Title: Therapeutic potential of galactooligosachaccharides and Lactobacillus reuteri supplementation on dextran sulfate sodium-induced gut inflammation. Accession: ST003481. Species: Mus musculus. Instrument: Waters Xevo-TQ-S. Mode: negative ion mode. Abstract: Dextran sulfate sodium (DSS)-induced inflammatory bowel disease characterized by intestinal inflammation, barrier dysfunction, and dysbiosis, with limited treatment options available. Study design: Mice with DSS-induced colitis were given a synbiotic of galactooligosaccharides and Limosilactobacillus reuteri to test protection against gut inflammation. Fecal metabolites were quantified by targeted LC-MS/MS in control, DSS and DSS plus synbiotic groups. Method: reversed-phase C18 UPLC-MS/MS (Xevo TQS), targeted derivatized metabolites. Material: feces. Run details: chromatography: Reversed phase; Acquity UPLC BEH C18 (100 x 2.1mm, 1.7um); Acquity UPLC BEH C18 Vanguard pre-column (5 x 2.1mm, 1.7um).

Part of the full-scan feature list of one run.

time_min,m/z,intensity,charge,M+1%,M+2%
4.45,222.000,5.2e4,-,-,-
4.45,252.000,1.8e3,-,-,-
4.47,230.900,1.7e3,-,-,-
4.50,223.900,1.3e4,-,-,-
4.56,223.900,1.3e4,-,-,-
4.59,222.000,9.5e3,-,-,-
4.60,316.010,3.6e4,-,-,-
4.60,223.900,7.7e3,-,-,-
4.60,316.020,3.5e4,-,-,-
4.64,222.000,2.1e4,-,-,-
4.66,316.020,1.6e4,-,-,-
4.68,252.000,2.1e4,-,-,-
4.68,223.900,1.2e5,-,-,-
4.70,316.020,7.1e3,-,-,-
4.76,222.000,2.6e4,-,-,-
4.88,222.000,6.1e3,-,-,-
